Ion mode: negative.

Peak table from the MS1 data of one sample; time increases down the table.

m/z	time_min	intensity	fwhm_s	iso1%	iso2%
159.878	12.45	7.1e0	7	-	-
117.925	12.46	1.3e1	5	-	-
325.191	12.46	1.0e1	4	-	-
101.936	12.46	7.1e0	4	-	-
102.951	12.47	1.8e1	7	-	-
160.840	12.48	5.3e1	5	-	-
309.168	12.48	8.1e0	4	-	-
128.928	12.48	6.1e0	4	-	-
180.902	12.49	7.1e0	6	-	-
713.183	12.50	6.1e0	4	-	-
176.827	12.51	1.4e1	3	-	-
308.702	12.51	8.1e0	4	-	-
487.321	12.51	6.1e0	4	-	-
134.880	12.51	4.7e1	4	-	-
137.007	12.51	2.7e1	17	-	-
141.867	12.51	1.1e1	4	-	-
102.947	12.51	8.4e0	4	-	-
183.018	12.52	9.6e0	5	-	-
143.868	12.52	8.7e0	10	-	-
144.905	12.52	8.1e0	4	-	-
368.968	12.52	6.1e0	3	-	-
129.870	12.53	9.1e0	4	-	-
318.718	12.53	8.1e0	6	-	-
405.263	12.54	3.5e1	13	-	-
465.326	12.55	1.1e1	3	-	-
159.856	12.55	7.1e0	4	-	-
311.170	12.56	4.1e1	6	-	-
178.863	12.57	1.5e1	3	-	-
102.948	12.58	1.6e1	4	-	-
206.967	12.58	1.0e1	7	-	-
199.805	12.59	3.7e1	15	-	-
138.868	12.61	2.8e1	3	-	-
328.770	12.61	9.0e0	7	-	-
208.824	12.61	8.1e0	4	-	-
637.143	12.61	5.1e0	13	-	-
182.860	12.62	1.0e1	5	-	-
101.932	12.62	8.1e0	6	-	-
161.867	12.62	1.6e1	5	-	-
159.868	12.62	1.4e1	3	-	-
279.161	12.63	1.4e1	7	-	-
178.868	12.63	1.1e1	5	-	-
112.983	12.63	1.0e1	7	-	-
162.839	12.64	5.4e1	35	-	-
100.933	12.64	3.0e1	4	-	-
176.831	12.64	2.5e1	8	-	-
129.871	12.64	9.1e0	6	-	-
206.973	12.64	8.1e0	3	-	-
136.877	12.65	4.6e1	3	-	-
206.831	12.65	1.1e1	4	-	-
155.865	12.65	5.1e0	4	-	-
486.286	12.66	2.6e1	7	-	-
137.006	12.66	1.6e1	9	-	-
160.843	12.67	5.7e1	23	-	-
140.868	12.68	1.5e1	13	-	-
183.016	12.68	1.0e1	8	-	-
102.912	12.68	9.1e0	8	-	-
101.939	12.68	9.0e0	5	-	-
487.315	12.68	6.1e0	6	-	-
178.974	12.68	6.1e0	8	-	-
132.875	12.68	5.1e0	3	-	-
125.872	12.69	2.8e1	10	-	-
126.880	12.69	6.1e0	4	-	-
174.827	12.70	4.6e1	17	-	-
312.174	12.70	1.1e1	7	-	-
138.872	12.71	2.9e1	8	-	-
309.176	12.71	1.3e1	5	-	-
214.819	12.71	7.1e0	4	-	-
134.885	12.72	5.1e1	5	-	-
127.867	12.73	2.0e1	10	-	-
442.190	12.73	5.1e0	4	-	-
199.809	12.74	2.8e1	3	-	-
250.151	12.74	7.1e0	4	-	-
141.864	12.75	9.1e0	7	-	-
126.882	12.75	6.7e0	10	-	-
310.698	12.75	5.1e0	3	-	-
176.826	12.77	2.0e1	3	-	-
465.330	12.77	1.0e1	7	-	-
134.881	12.78	4.8e1	3	-	-
162.979	12.78	8.1e0	3	-	-
153.873	12.78	6.1e0	4	-	-
118.899	12.79	9.1e0	10	-	-
486.287	12.79	2.8e1	8	-	-
100.932	12.79	2.1e1	6	-	-
466.325	12.79	6.1e0	4	-	-
311.171	12.80	4.5e1	13	-	-
100.915	12.80	1.1e1	4	-	-
304.700	12.80	8.1e0	6	-	-
174.829	12.81	5.3e1	7	-	-
102.911	12.81	8.1e0	6	-	-
135.895	12.81	5.1e0	5	-	-
199.807	12.83	2.9e1	9	-	-
572.413	12.83	8.1e0	4	-	-
201.803	12.83	6.1e0	4	-	-
137.010	12.84	2.6e1	6	-	-
309.172	12.84	1.8e1	5	-	-
406.261	12.84	1.0e1	5	-	-
314.730	12.84	1.3e1	8	-	-
163.866	12.84	1.1e1	7	-	-
683.535	12.84	7.1e0	6	-	-
312.735	12.84	5.1e0	5	-	-
